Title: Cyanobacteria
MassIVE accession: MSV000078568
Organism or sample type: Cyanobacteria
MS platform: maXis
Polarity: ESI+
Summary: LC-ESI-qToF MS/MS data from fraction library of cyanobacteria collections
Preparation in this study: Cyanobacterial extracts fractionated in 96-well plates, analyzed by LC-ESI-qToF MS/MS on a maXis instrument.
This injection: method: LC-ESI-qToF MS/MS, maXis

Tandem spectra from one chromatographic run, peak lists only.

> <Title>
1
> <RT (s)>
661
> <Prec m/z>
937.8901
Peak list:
935.5120	0.366
924.2617	0.286
798.0602	0.329
775.5463	0.317
740.7968	0.255
739.4164	0.572
683.3652	0.385
670.3951	0.267
664.4831	0.255
658.3409	0.460
657.3406	0.683
537.2770	0.267
523.6055	0.633
522.5974	1.000
519.2838	0.279
509.3465	0.273
500.4709	0.273
479.3394	0.273
453.1869	0.267
430.9174	0.404
365.2039	0.273
365.1126	0.248
363.1722	0.298
362.9243	0.416
311.2520	0.273
287.1251	0.261
277.1714	0.317
277.1349	0.261
235.1838	0.286
232.9097	0.298
207.0947	0.304
200.9538	0.348
195.0556	0.279
158.9641	0.273
148.9240	0.292
142.0526	0.267

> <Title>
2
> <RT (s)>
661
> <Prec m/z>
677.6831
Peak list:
675.7648	0.060
675.4816	1.000
675.3859	0.091
660.5039	0.052
658.5886	0.094
657.4739	0.067
656.5565	0.072
641.4340	0.052
640.4739	0.052
637.4365	0.058
590.4298	0.100
589.4076	0.114
577.3593	0.053
576.3638	0.081
575.3544	0.099
540.8896	0.053
463.3369	0.061
462.2938	0.061
454.3487	0.050
425.4953	0.057
392.2523	0.054
388.8442	0.050
363.2635	0.081
360.2659	0.062
351.2505	0.050
347.1409	0.105
345.1967	0.083
333.1739	0.052
315.1472	0.050
306.9037	0.065
234.1110	0.051
197.9848	0.060
180.1097	0.055
179.8027	0.053
163.0344	0.060
145.1072	0.051

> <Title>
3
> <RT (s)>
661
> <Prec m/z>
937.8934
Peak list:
935.6910	0.530
935.5673	1.000
919.5574	0.607
846.5882	0.402
838.6746	0.453
776.5231	0.641
771.5044	0.376
753.4761	0.393
739.3845	0.864
736.6112	0.487
685.3686	0.428
659.3547	0.350
658.3473	0.530
657.3441	0.864
656.3118	0.342
649.4375	0.376
637.2133	0.368
634.8751	0.428
522.6021	0.761
443.3120	0.428
430.9102	0.522
427.2540	0.350
387.0296	0.350
377.8651	0.376
362.9287	0.761
313.2213	0.359
305.1353	0.359
282.7619	0.368
277.1749	0.479
276.0926	0.350
226.9454	0.804
208.1069	0.342
195.0613	0.359
190.0963	0.436
159.9644	0.402
158.9668	0.385

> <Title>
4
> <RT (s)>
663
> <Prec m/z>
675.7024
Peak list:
673.4553	0.376
672.9224	0.247
672.4431	0.312
672.2773	0.231
658.6688	0.258
658.4754	0.468
657.4714	1.000
640.4296	0.807
603.4788	0.317
590.4095	0.237
589.4048	0.930
575.3572	0.344
533.3750	0.285
519.3611	0.506
451.4984	0.263
441.5245	0.269
433.2346	0.231
421.1225	0.247
419.2391	0.328
388.8598	0.323
378.3331	0.247
362.9296	0.242
353.1700	0.247
345.1977	0.742
333.1665	0.253
331.2261	0.430
329.1867	0.242
306.8931	0.242
280.8476	0.237
257.2479	0.242
247.1235	0.231
235.1320	0.479
234.9154	0.290
226.9545	0.317
205.1235	0.333
164.9174	0.333

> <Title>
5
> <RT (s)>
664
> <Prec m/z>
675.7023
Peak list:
673.4791	0.730
673.2700	0.820
672.4610	0.426
657.4689	0.574
640.9365	1.000
629.4994	0.361
609.3726	0.361
606.3896	0.377
590.4476	0.459
589.4407	0.598
579.4218	0.451
565.2119	0.385
547.3495	0.377
541.4020	0.361
520.3653	0.631
519.3649	0.943
498.8997	0.352
495.2617	0.647
474.9501	0.377
435.3018	0.434
421.2850	0.361
406.2602	0.352
345.2006	0.344
328.8575	0.418
307.1631	0.582
265.9597	0.344
247.2262	0.369
247.1605	0.344
232.9077	0.861
229.1437	0.352
221.9802	0.361
206.0418	0.361
199.9069	0.393
194.0921	0.369
164.9171	0.688
109.0984	0.434

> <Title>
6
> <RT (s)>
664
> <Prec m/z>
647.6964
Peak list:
645.5925	0.470
645.4649	1.000
645.3751	0.459
644.5025	0.776
614.3884	0.541
611.4133	0.470
601.4081	0.635
585.4440	0.470
576.4453	0.612
546.3821	0.530
539.3943	0.483
517.3574	0.470
485.1636	0.494
477.2931	0.588
448.0958	0.612
447.8768	0.541
446.8793	0.517
443.9311	0.517
424.2067	0.483
379.1882	0.459
362.9196	0.588
357.9533	0.459
335.2268	0.447
333.2009	0.459
319.2042	0.494
313.1677	0.553
309.1241	0.506
289.1749	0.530
248.8936	0.470
242.9303	0.624
242.8528	0.447
226.9425	0.577
172.9682	0.517
164.9180	0.483
158.9613	0.694
136.0131	0.483

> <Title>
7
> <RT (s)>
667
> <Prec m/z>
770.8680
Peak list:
768.6016	0.442
767.5139	0.331
767.3333	0.260
766.4883	0.353
752.5950	0.353
736.6124	0.663
701.3923	0.320
700.2541	0.276
696.5466	0.265
686.4855	0.276
668.5026	0.398
650.4623	0.265
635.3560	0.254
634.8828	0.469
597.5056	0.276
584.4406	0.254
575.4114	0.287
528.3849	0.574
515.3746	0.530
514.3746	0.536
500.9165	0.282
498.8996	1.000
474.3742	0.497
431.2896	0.287
430.9119	0.945
372.2655	0.265
362.9279	0.414
347.1786	0.254
315.1189	0.271
277.1318	0.265
270.3137	0.287
236.1891	0.265
236.1450	0.409
226.9498	0.508
200.1270	0.265
158.9679	0.436

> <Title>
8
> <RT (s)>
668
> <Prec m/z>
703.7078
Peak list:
701.4954	0.275
700.5139	0.152
687.4717	0.232
686.4750	0.329
685.5173	0.136
685.4597	0.481
634.4124	0.107
616.3861	0.319
615.3853	1.000
587.3981	0.077
585.8643	0.079
566.8964	0.086
563.3638	0.132
534.3467	0.118
534.2042	0.085
533.5696	0.084
533.3371	0.107
500.9074	0.090
498.9035	0.086
454.7982	0.081
449.3572	0.092
433.3299	0.116
431.9171	0.089
430.9123	0.544
405.2750	0.081
402.4717	0.085
391.2444	0.163
387.1899	0.079
362.9247	0.177
318.1853	0.077
277.1451	0.174
226.9500	0.367
222.1171	0.088
193.0543	0.119
158.9620	0.189
134.9410	0.093

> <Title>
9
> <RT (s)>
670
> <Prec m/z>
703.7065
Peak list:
701.4952	0.562
700.6348	0.185
700.5281	0.188
687.4738	0.257
685.4653	0.294
669.4785	0.301
663.4561	0.188
635.3995	0.185
634.4173	0.232
617.3895	0.254
616.3924	0.700
615.3896	0.877
602.3956	0.196
589.4161	0.181
576.4251	0.203
534.3600	0.540
499.9096	0.210
498.9033	0.645
461.4266	0.199
430.9144	1.000
391.2472	0.203
362.9287	0.221
361.2342	0.181
357.2044	0.199
347.1957	0.210
317.1692	0.362
309.1255	0.196
277.1382	0.547
233.1214	0.181
226.9527	0.877
211.0591	0.188
207.1325	0.236
193.0443	0.348
179.0663	0.188
158.9603	0.442
141.0515	0.185

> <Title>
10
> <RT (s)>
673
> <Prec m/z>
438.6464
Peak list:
437.0166	0.739
436.3622	0.554
435.7562	0.585
435.3044	0.585
417.9073	0.600
417.1225	0.600
401.0044	0.631
399.3245	0.739
382.9536	0.646
377.1579	0.739
374.2150	0.585
371.1568	0.723
370.3907	0.646
368.4172	0.585
315.1474	0.662
307.0434	0.677
283.9680	0.754
278.1068	0.662
272.9277	0.569
270.0228	0.631
257.1557	0.785
253.8794	0.616
252.2459	0.585
243.7476	0.693
243.2849	1.000
239.1343	0.662
233.9773	0.554
216.9137	0.723
214.2487	0.954
183.0999	0.800
167.1844	0.723
142.0576	0.569

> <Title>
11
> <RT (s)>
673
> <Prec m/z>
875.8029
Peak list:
873.6832	0.140
873.6082	0.143
858.5095	0.096
857.5074	0.168
843.5139	0.266
842.5106	0.481
841.5093	0.792
810.5107	0.096
743.5464	0.104
717.3772	0.113
715.3620	0.121
681.4130	0.138
632.4908	0.121
631.4866	0.179
617.4958	0.198
616.4959	0.526
615.4955	1.000
603.2840	0.172
588.2757	0.111
583.2503	0.106
579.2947	0.104
522.5934	0.111
519.3661	0.104
507.3742	0.121
439.5036	0.117
430.9146	0.155
378.2693	0.138
377.2602	0.111
353.2670	0.143
313.2672	0.189
248.9980	0.092
230.9930	0.121
226.9525	0.200
208.0985	0.092
207.0606	0.096
137.0203	0.104

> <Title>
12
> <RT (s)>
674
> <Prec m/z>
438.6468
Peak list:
382.4714	0.299
373.1768	0.419
371.1557	1.000
370.7091	0.342
368.0664	0.316
367.0211	0.333
359.1269	0.453
353.7433	0.368
348.8350	0.316
327.1076	0.402
322.8531	0.299
313.1797	0.547
307.1449	0.325
306.1309	0.393
302.3372	0.299
299.9304	0.359
277.7688	0.350
252.8756	0.342
245.9088	0.359
243.2821	0.385
243.2231	0.513
242.2798	0.915
235.1418	0.299
234.9923	0.325
226.9460	0.752
224.0853	0.436
222.0981	0.342
221.8597	0.333
215.1007	0.316
214.2501	0.718
211.0197	0.350

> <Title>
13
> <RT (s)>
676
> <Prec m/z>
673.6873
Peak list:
671.6129	0.125
671.5438	0.101
671.4823	0.188
671.0200	0.098
670.9664	0.267
670.5444	0.160
670.4684	0.954
669.9688	1.000
669.4698	0.206
640.4423	0.105
635.4428	0.125
634.4034	0.247
617.4476	0.096
605.4661	0.098
603.4699	0.138
602.4780	0.140
590.3918	0.112
589.4396	0.129
535.0654	0.123
426.2473	0.096
388.3308	0.112
364.2051	0.101
316.1799	0.116
283.0969	0.105
282.1402	0.098
277.2226	0.123
267.1140	0.149
265.9607	0.094
243.1329	0.094
236.1466	0.098
232.9077	0.158
226.9490	0.184
200.8936	0.112
199.9133	0.105
175.0794	0.107
164.9196	0.136

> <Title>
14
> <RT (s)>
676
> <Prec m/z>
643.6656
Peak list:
641.9312	0.181
641.5706	0.304
641.4519	0.539
641.4026	0.348
641.2350	0.221
640.9506	1.000
640.4515	0.686
611.9200	0.240
606.2938	0.201
605.2947	0.201
581.3847	0.230
579.3185	0.196
576.4579	0.181
555.4014	0.196
533.3774	0.289
525.6617	0.181
507.4074	0.206
507.3510	0.245
490.2940	0.201
477.3253	0.196
467.4041	0.216
414.3110	0.201
405.2156	0.240
385.1883	0.186
379.9107	0.196
336.9223	0.196
335.2164	0.230
333.2061	0.181
313.2862	0.211
294.9299	0.191
261.2180	0.177
253.0969	0.186
210.9559	0.177
164.9210	0.235
111.1180	0.270
55.0591	0.181

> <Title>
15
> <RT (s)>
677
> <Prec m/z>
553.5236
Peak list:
551.6284	0.135
551.3555	0.140
550.7247	0.034
550.6266	0.099
550.3392	0.039
532.4858	0.031
515.2477	0.033
506.5759	0.057
499.3862	0.031
499.2842	0.040
498.2827	0.429
497.2801	1.000
485.3997	0.030
465.4831	0.042
454.7141	0.039
454.3705	0.044
443.3502	0.031
443.2455	0.048
442.2194	0.062
441.2122	0.080
425.3111	0.037
392.1912	0.030
374.9430	0.034
352.9019	0.041
325.2708	0.032
325.1667	0.042
312.1344	0.030
298.3401	0.029
293.2441	0.030
235.1294	0.043
235.0775	0.032
226.2649	0.040
211.1497	0.030
199.0898	0.043
158.9619	0.036
106.0689	0.034

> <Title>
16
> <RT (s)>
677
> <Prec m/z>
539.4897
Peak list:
537.6064	0.305
537.5813	0.510
537.4476	0.146
537.3279	0.077
537.2408	0.077
536.5782	1.000
536.4288	0.079
536.3940	0.071
536.1385	0.086
522.5093	0.137
521.5682	0.084
496.3581	0.104
495.5260	0.126
494.5270	0.168
493.5689	0.082
477.3819	0.082
475.4100	0.088
469.3528	0.057
466.8794	0.097
454.7905	0.132
453.7853	0.093
441.3371	0.099
441.3039	0.053
438.1865	0.077
399.2849	0.088
383.1953	0.108
327.2405	0.084
285.2942	0.104
284.3028	0.106
270.3122	0.075
257.0952	0.086
256.2917	0.102
246.1021	0.128
226.9509	0.086
215.0918	0.124
142.9358	0.552

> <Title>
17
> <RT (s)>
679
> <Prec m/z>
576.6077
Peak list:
574.8837	0.098
574.4890	0.119
574.4256	0.119
562.4464	0.080
561.6019	0.094
549.0021	0.078
539.3193	0.235
537.2968	0.105
521.3608	0.417
520.3559	1.000
476.3050	0.369
475.2947	0.501
446.3059	0.090
420.2380	0.080
419.2328	0.136
395.7508	0.076
393.2134	0.076
382.3435	0.076
371.1581	0.128
364.1762	0.379
363.1720	0.430
327.2340	0.090
308.1103	0.090
307.1111	0.375
291.2038	0.094
280.2988	0.084
277.2156	0.076
263.1570	0.088
254.1338	0.075
253.8484	0.113
251.0470	0.250
223.1245	0.082
217.1605	0.075
200.1474	0.084
142.9363	0.335
142.1315	0.084

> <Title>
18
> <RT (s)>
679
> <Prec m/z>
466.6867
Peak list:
464.5207	0.446
464.3881	1.000
464.3030	1.000
450.4606	0.540
399.1785	0.527
397.0186	0.608
385.3064	0.594
360.1462	0.473
333.2296	0.500
333.0225	0.635
321.2430	0.567
297.3414	0.635
245.1670	0.513
244.0777	0.473
243.2886	0.500
241.0683	0.527
228.2303	0.473
226.9694	0.554
201.0775	0.500

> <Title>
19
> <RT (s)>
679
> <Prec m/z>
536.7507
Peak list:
534.5648	0.267
534.3549	0.159
533.4150	0.307
533.3787	0.137
533.3408	0.133
504.3177	0.181
496.3991	0.137
494.5260	0.181
489.8197	0.204
471.3888	0.137
469.3737	0.144
458.9343	0.148
453.7809	0.148
452.7949	0.137
439.2629	0.181
438.4958	0.167
426.1743	0.133
410.7230	0.130
403.3240	0.159
348.1706	0.170
340.3543	0.144
338.3565	0.189
315.2755	0.133
285.2982	0.233
284.3344	0.152
284.2928	0.418
256.2700	0.200
250.8800	0.133
225.9094	0.133
213.1210	0.156
200.9519	0.204
158.9623	0.219
142.9383	1.000
133.0986	0.196
95.0849	0.163
68.0267	0.181

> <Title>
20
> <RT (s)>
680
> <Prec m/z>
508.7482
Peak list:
506.5630	0.613
505.3969	0.398
504.4110	0.430
501.6840	0.817
491.5821	0.462
480.1603	0.420
471.8207	0.409
469.7867	0.462
469.3248	1.000
442.8773	0.409
439.1664	0.753
375.0976	0.462
371.1564	0.420
318.0208	0.495
286.3509	0.602
284.3206	0.484
256.2972	0.613
238.9531	0.398
209.0040	0.409
204.0880	0.516
195.0062	0.452
177.9932	0.473
163.1466	0.495
156.0750	0.420
155.0648	0.420
149.1067	0.430
117.0885	0.495

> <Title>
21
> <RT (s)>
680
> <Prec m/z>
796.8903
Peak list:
794.5958	0.338
794.5483	0.662
793.6052	0.301
793.5521	0.292
780.6247	0.242
778.6097	0.452
764.7006	0.224
763.6237	0.406
762.6280	0.657
706.5677	0.251
695.5281	0.283
694.5292	1.000
661.5235	0.219
634.4017	0.256
605.4814	0.219
604.4208	0.361
603.4193	0.402
596.4725	0.224
554.4032	0.269
509.8602	0.237
501.4042	0.288
500.3941	0.507
498.3867	0.310
495.5636	0.242
482.3731	0.283
430.2863	0.301
403.2596	0.205
391.2779	0.260
379.1900	0.215
274.1656	0.219
252.8803	0.251
236.1476	0.954
226.9500	0.543
215.1445	0.210
204.1164	0.242
184.8870	0.215

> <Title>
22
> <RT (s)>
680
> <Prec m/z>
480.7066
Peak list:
478.5048	0.800
443.3172	1.000
441.3292	0.778
441.2917	0.800
393.1617	0.867
371.1730	0.888
344.9177	0.867
256.2969	0.733
189.1650	0.888

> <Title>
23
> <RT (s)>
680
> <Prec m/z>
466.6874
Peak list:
464.4426	0.714
464.3808	0.661
464.2747	0.857
409.4612	0.732
399.1979	0.767
398.4230	0.804
396.2770	0.732
371.1615	0.732
331.2017	0.696
298.2854	0.911
267.1468	0.696
261.0511	0.625
242.2868	0.661
227.1250	0.714
226.9721	0.875
197.9937	0.643
158.9671	0.786
151.1059	0.786
104.0538	1.000

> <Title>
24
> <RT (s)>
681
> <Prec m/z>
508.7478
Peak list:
506.6542	0.739
505.4982	0.489
504.0557	0.565
500.3719	0.478
496.4487	0.522
479.5760	0.456
475.3970	0.554
470.4675	0.739
470.2646	0.467
469.4680	0.761
469.4131	1.000
468.2871	0.456
465.3962	0.478
463.5091	0.489
440.2517	0.641
439.2320	0.554
438.3209	0.532
414.4066	0.424
373.2183	0.554
372.2529	0.467
371.2338	0.424
365.3849	0.489
331.2430	0.696
329.0842	0.500
320.0921	0.663
319.0852	0.446
318.0662	0.826
270.1172	0.511
256.3154	0.489
211.2509	0.424
210.2483	0.435
172.1497	0.446
121.0918	0.565

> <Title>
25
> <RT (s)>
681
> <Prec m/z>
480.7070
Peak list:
479.1316	0.494
478.3043	0.532
478.1781	0.557
456.7982	0.557
444.1479	0.506
443.2885	0.658
441.4169	0.544
441.3799	0.583
439.5338	0.468
439.4073	1.000
438.3622	0.532
417.1132	0.481
414.3337	0.443
347.0528	0.570
331.2249	0.456
325.2470	0.722
309.2265	0.595
273.1512	0.570
259.3255	0.519
229.2819	0.595
219.1447	0.532
157.9302	0.633

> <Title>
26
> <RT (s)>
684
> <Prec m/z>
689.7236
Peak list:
688.1773	0.087
687.7255	0.226
686.7023	0.516
663.7691	0.116
662.7661	0.105
661.7551	0.207
658.7157	0.091
657.7266	0.309
622.7118	0.107
621.7093	0.142
591.6331	0.130
590.6304	0.274
589.6330	0.639
588.6297	0.275
491.5596	0.102
478.5146	0.087
421.0610	0.110
408.4426	0.142
407.4341	0.277
394.4188	0.102
379.3835	0.093
378.3818	0.180
377.3750	1.000
365.3730	0.088
349.3699	0.164
346.3455	0.111
313.3901	0.187
277.2461	0.127
276.2377	0.147
249.2418	0.084
243.9909	0.084
237.2482	0.084
227.0382	0.096
222.2120	0.087
211.1361	0.189
198.1270	0.183

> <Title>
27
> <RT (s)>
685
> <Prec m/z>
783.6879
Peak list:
781.8258	0.662
781.5637	0.617
780.8039	0.377
717.7607	0.312
697.7042	0.286
648.6694	0.318
640.7504	0.325
615.0718	0.305
584.6994	0.286
577.6557	0.292
563.0753	0.338
562.7045	0.279
562.6100	0.286
557.6014	0.279
556.4433	0.812
555.4405	1.000
494.7637	0.318
441.4519	0.292
437.4059	0.474
431.0975	0.312
423.4167	0.279
393.3523	0.325
363.0626	0.279
337.2350	0.506
322.1087	0.286
313.3742	0.344
301.3400	0.318
288.2863	0.377
277.2456	0.299
265.2587	0.318
227.0396	0.494
160.0288	0.325
159.0232	0.292
146.1698	0.273
131.1453	0.351
121.1350	0.286

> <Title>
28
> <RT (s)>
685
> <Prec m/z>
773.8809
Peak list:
771.9146	0.414
771.7847	0.449
770.9088	0.449
770.8301	0.192
770.5089	0.093
753.8982	0.118
752.8983	0.157
736.8793	0.134
703.6608	0.086
690.8076	0.132
689.7961	0.139
668.7746	0.167
567.1045	0.185
547.6926	0.088
522.7856	0.090
499.0957	0.195
475.5601	0.121
474.5601	0.180
472.5162	0.092
456.5428	0.171
431.0817	0.320
374.9832	0.090
363.0676	0.187
266.0728	0.092
265.2877	0.100
246.1964	0.127
245.1943	1.000
243.2699	0.097
243.1760	0.255
236.2534	0.164
227.0387	0.248
205.1629	0.095
195.0755	0.106
171.1245	0.085
164.9800	0.185
159.0256	0.157

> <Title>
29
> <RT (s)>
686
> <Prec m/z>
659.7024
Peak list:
657.8408	0.427
657.7124	0.818
657.6226	0.944
624.6548	0.308
599.6891	0.315
596.6759	0.322
595.6068	0.343
581.6565	0.280
580.0975	0.343
562.5813	0.308
526.2932	0.287
525.0291	0.566
519.5617	0.343
517.5177	0.315
493.5245	0.294
491.5280	0.308
489.0380	0.315
421.4487	0.315
403.3959	0.336
389.0022	0.496
355.4182	0.336
353.0446	0.350
348.3669	0.301
347.3489	1.000
341.3114	0.294
331.2755	0.399
309.2582	0.329
303.2494	0.336
281.1263	0.287
259.2281	0.322
233.0029	0.406
217.1996	0.301
209.1547	0.482
182.1187	0.287
141.1506	0.363

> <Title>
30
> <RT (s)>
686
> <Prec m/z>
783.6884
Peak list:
780.6790	0.340
780.1254	0.312
779.8128	0.354
767.8924	0.411
766.9220	0.319
740.4008	0.447
734.4447	0.369
726.1133	0.319
718.7103	0.305
709.5720	0.298
682.7868	0.887
649.6780	0.298
576.6224	0.298
557.4447	0.397
556.4405	0.709
555.4370	1.000
545.5808	0.340
538.7166	0.333
505.5081	0.326
493.3034	0.305
477.5090	0.298
441.4651	0.305
402.4116	0.312
377.3109	0.326
351.4011	0.376
349.3297	0.305
348.4226	0.291
323.1595	0.291
276.9969	0.305
271.1058	0.532
222.2088	0.319
207.2177	0.312
159.0281	0.354
146.1721	0.305
133.0186	0.319
122.1401	0.312

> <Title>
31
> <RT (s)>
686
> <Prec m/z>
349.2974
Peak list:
347.4314	1.000
347.3860	0.957
347.3142	0.528
347.2749	0.728
346.2490	0.671
293.2479	0.600
289.2500	0.543
273.2532	0.543
191.1232	0.785
160.1873	0.528
95.8779	0.800

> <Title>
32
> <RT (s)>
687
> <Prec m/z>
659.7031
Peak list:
657.9464	0.102
657.7284	0.304
657.6185	0.244
657.1776	0.104
656.8408	0.118
656.7908	0.186
652.5121	0.118
629.6393	0.111
610.1650	0.128
592.8318	0.109
525.0273	0.121
519.5651	0.174
431.4547	0.102
403.3996	0.155
389.0092	0.111
359.4082	0.111
359.2686	0.102
355.3184	0.100
352.9401	0.121
348.3573	0.425
347.3506	1.000
319.3283	0.107
313.2961	0.109
309.2338	0.114
291.3425	0.104
269.2574	0.114
260.3157	0.121
258.2774	0.109
252.9738	0.169
227.0473	0.107
199.1328	0.104
184.9592	0.104
179.1735	0.109
173.2214	0.109
165.1909	0.104
126.9939	0.111

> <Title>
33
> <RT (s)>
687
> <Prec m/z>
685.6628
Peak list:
683.7384	0.595
683.6940	1.000
682.8206	0.250
682.7524	0.205
644.7314	0.224
643.6987	0.197
638.7667	0.174
619.7224	0.197
605.6470	0.239
598.4811	0.159
589.6234	0.239
521.0056	0.205
487.5472	0.170
485.5804	0.208
479.2897	0.167
461.4457	0.167
434.4334	0.205
433.4933	0.170
433.4196	0.644
417.3769	0.193
411.1425	0.159
407.4348	0.178
378.3788	0.220
377.4386	0.182
377.3722	0.545
375.3920	0.220
371.3616	0.163
353.0373	0.174
276.2423	0.193
272.1884	0.193
259.1962	0.159
217.1683	0.182
201.2053	0.170
161.1915	0.163
139.0892	0.155
108.9932	0.155

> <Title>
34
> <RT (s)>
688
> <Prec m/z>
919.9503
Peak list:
918.0704	0.224
917.8899	0.266
818.8571	0.431
817.8598	0.752
799.8446	0.255
784.7325	0.210
783.7310	0.442
729.7451	0.273
717.7186	0.310
716.7256	0.480
715.7151	1.000
697.6974	0.738
673.6971	0.335
660.7087	0.231
659.7000	0.317
642.6859	0.273
626.5629	0.300
617.5880	0.228
613.5750	0.317
590.5603	0.317
589.5632	0.652
573.5572	0.417
531.5351	0.210
522.7922	0.279
513.5204	0.290
502.5350	0.207
489.4367	0.214
459.4074	0.348
418.3745	0.297
408.4188	0.345
405.3782	0.390
390.3807	0.214
349.2946	0.286
295.2356	0.293
291.3085	0.276
227.0387	0.411

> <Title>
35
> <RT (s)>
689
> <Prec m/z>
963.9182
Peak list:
962.0276	0.719
920.8591	0.531
919.8230	0.479
915.4872	0.469
897.6412	0.552
867.9089	0.469
827.6987	0.656
802.7068	0.427
797.7522	0.437
785.2152	0.427
771.1716	0.406
767.7177	0.406
753.7742	0.427
709.6394	0.490
707.6404	0.437
704.7466	0.458
671.8059	0.615
660.3511	0.417
659.6153	0.969
647.6302	0.406
641.4990	0.490
601.5684	0.510
568.3329	0.469
523.8043	0.417
494.7556	0.458
488.9731	0.437
434.7216	0.500
371.3086	0.542
363.0649	0.521
252.9733	0.406
227.0378	1.000
212.0537	0.406
159.1791	0.427
159.0335	0.562
147.1028	0.615
89.1032	0.427

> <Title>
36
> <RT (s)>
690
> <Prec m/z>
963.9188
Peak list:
946.9973	0.328
938.1575	0.358
919.8386	0.493
897.8327	0.306
864.6994	0.321
845.7654	0.388
837.8598	0.306
782.7861	0.314
775.9128	0.306
771.1746	0.336
768.6757	0.314
708.6429	0.306
707.6325	1.000
694.7019	0.358
693.1028	0.500
659.6190	0.732
641.5280	0.343
587.5630	0.381
538.3303	0.321
537.7625	0.314
499.0952	0.328
494.7516	0.328
465.5004	0.373
462.3110	0.314
450.4907	0.411
429.4925	0.321
365.2533	0.433
363.0649	0.508
361.3362	0.381
347.3620	0.328
345.1472	0.433
335.1374	0.366
324.9663	0.351
301.3216	0.328
227.0379	0.664
117.9517	0.336

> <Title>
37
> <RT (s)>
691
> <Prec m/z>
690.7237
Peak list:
689.0540	0.070
688.9747	0.084
688.2070	0.076
687.8770	0.087
687.8154	0.087
687.7147	0.101
687.1996	0.074
686.7083	0.112
644.7028	0.208
643.7085	0.215
624.7142	0.070
623.7224	0.118
623.6277	0.096
622.7194	0.363
621.7103	1.000
522.5952	0.107
507.5672	0.115
489.5502	0.092
420.4373	0.085
407.4393	0.229
394.4265	0.098
378.3799	0.111
351.3888	0.070
332.2470	0.070
313.2983	0.085
301.3330	0.150
297.2913	0.068
292.3123	0.077
291.2719	0.088
289.2543	0.090
234.2235	0.073
211.1396	0.084
209.1942	0.085
198.1214	0.216
162.1030	0.070
148.1500	0.081

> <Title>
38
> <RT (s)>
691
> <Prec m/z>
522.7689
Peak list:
520.6770	1.000
520.3332	0.260
519.4982	0.210
519.4257	0.249
518.9495	0.199
494.7745	0.199
392.8346	0.243
387.2104	0.276
385.3212	0.254
375.6630	0.210
374.7147	0.210
342.2980	0.204
339.4174	0.215
328.3052	0.226
298.7690	0.204
289.3130	0.265
285.3526	0.276
271.2995	0.210
270.3366	0.320
267.2956	0.215
243.9935	0.287
125.9668	0.215

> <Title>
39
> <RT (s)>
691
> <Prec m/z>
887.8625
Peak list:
887.8729	0.195
786.7809	0.185
725.6869	0.157
725.6445	0.192
660.4901	0.181
659.4817	0.289
653.5919	0.160
634.9977	0.153
631.4567	0.244
627.4527	0.181
609.3779	0.446
608.3719	0.415
592.3790	0.446
591.3702	1.000
590.3895	0.153
582.6299	0.226
575.3874	0.153
560.3380	0.254
550.3593	0.289
549.3497	0.272
548.3458	0.247
537.3438	0.153
533.3423	0.181
531.3348	0.404
506.5122	0.185
460.3102	0.153
459.2946	0.157
449.3751	0.167
442.9371	0.199
412.8690	0.160
389.3122	0.157
387.2848	0.153
325.1504	0.157
249.1560	0.153
227.2433	0.178
200.9973	0.157

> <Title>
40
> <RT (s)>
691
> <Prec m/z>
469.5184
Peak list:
467.4622	1.000
466.9221	0.313
466.4062	0.626
464.7701	0.276
447.2659	0.245
402.0110	0.227
387.0537	0.307
335.2141	0.239
291.8437	0.215
268.9804	0.221
266.0119	0.258
240.2867	0.307
239.2851	0.258
226.1588	0.295
201.1496	0.215
130.0129	0.258
109.1219	0.245
